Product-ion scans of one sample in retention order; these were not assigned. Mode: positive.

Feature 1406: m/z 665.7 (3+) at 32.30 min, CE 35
mz = [367.2, 395.2, 528.6, 712.3, 792.3, 877.4]
rel_int = [6, 5, 10, 49, 100, 16]

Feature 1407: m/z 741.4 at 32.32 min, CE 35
mz = [386.2, 435.3, 453.4, 471.4, 497.4, 514.3, 531.4, 550.4, 567.4, 584.4, 585.4, 663.7, 664.5, 681.5, 690.6, 706.7, 707.5, 723.7, 724.6]
rel_int = [6, 4, 6, 6, 5, 7, 6, 5, 11, 6, 6, 4, 9, 18, 4, 11, 19, 39, 100]

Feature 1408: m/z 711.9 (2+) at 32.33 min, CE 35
mz = [328.2, 399.2, 452.2, 470.2, 531.3, 541.3, 548.4, 551.3, 569.3, 606.1, 654.5, 664.3, 682.4, 741.6, 742.6, 854.7, 855.8, 953.7, 954.8, 1024.8]
rel_int = [12, 4, 4, 11, 4, 6, 6, 6, 24, 19, 7, 8, 14, 100, 21, 41, 11, 18, 6, 7]

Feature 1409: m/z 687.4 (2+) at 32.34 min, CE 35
mz = [234.1, 344.1, 347.4, 362.3, 506.9, 560.5, 587.0, 667.4, 668.5, 669.4, 674.9, 802.6, 1012.7, 1027.6, 1140.6]
rel_int = [4, 4, 4, 10, 10, 8, 8, 7, 4, 8, 6, 12, 100, 4, 5]

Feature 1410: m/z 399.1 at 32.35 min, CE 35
mz = [169.0, 213.1, 266.1, 284.1, 302.1, 312.1, 328.1, 353.2, 371.2, 380.5, 381.2]
rel_int = [5, 39, 7, 17, 9, 9, 100, 18, 76, 7, 36]

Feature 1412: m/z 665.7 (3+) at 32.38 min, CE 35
mz = [367.2, 395.1, 528.5, 712.0, 712.6, 783.7, 792.3, 877.4]
rel_int = [6, 5, 11, 28, 22, 5, 100, 16]

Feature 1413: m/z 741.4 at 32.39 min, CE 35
mz = [386.3, 435.3, 453.4, 471.4, 497.5, 514.5, 531.4, 550.5, 567.5, 584.5, 585.5, 664.6, 681.5, 706.6, 707.6, 723.7, 724.6]
rel_int = [5, 4, 8, 6, 5, 6, 6, 4, 10, 6, 6, 10, 19, 10, 21, 44, 100]

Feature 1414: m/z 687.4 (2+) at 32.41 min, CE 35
mz = [344.1, 362.2, 506.9, 560.5, 586.9, 667.5, 669.4, 802.6, 1012.7, 1140.6]
rel_int = [5, 10, 9, 8, 7, 7, 9, 12, 100, 7]

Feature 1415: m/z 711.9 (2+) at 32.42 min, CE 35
mz = [328.2, 470.2, 541.4, 548.5, 551.2, 569.3, 605.9, 606.6, 654.4, 664.4, 682.4, 693.3, 703.2, 724.6, 741.6, 742.6, 854.7, 855.7, 953.7, 954.7, 1024.8]
rel_int = [10, 11, 4, 7, 6, 23, 13, 6, 5, 5, 12, 4, 5, 4, 100, 20, 38, 10, 17, 6, 8]

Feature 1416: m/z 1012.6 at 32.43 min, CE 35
mz = [453.3, 456.3, 522.3, 524.3, 536.3, 550.3, 560.4, 567.6, 621.4, 638.5, 648.5, 649.3, 666.4, 689.5, 734.6, 736.5, 751.6, 753.5, 761.6, 762.5, 779.5, 802.6, 849.5, 866.5, 884.6, 993.8, 994.7, 995.7]
rel_int = [28, 9, 14, 11, 13, 35, 25, 13, 19, 21, 16, 48, 100, 13, 15, 9, 14, 9, 8, 34, 46, 18, 18, 22, 11, 64, 47, 28]

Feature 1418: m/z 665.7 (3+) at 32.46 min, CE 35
mz = [367.2, 395.2, 528.6, 555.2, 585.3, 654.0, 712.4, 783.8, 792.0, 792.6, 877.4]
rel_int = [9, 9, 23, 6, 4, 5, 90, 7, 79, 100, 28]

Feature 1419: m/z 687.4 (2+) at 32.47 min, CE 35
mz = [344.2, 362.2, 506.9, 560.5, 572.4, 587.0, 667.4, 669.4, 802.6, 1012.7, 1013.8, 1140.6]
rel_int = [4, 11, 8, 7, 4, 9, 7, 8, 12, 100, 6, 5]

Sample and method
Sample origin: Homo sapiens
MS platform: Thermo LTQ XL
This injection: fraction: gel slice J; method: gel loaded with 2ug_Protein; treatment: exercise on treadmill; material: sweat; chromatography: Reversed phase; Easy-Spray PepMap 50µm x 150µm, 100Å, 2µm
Dataset: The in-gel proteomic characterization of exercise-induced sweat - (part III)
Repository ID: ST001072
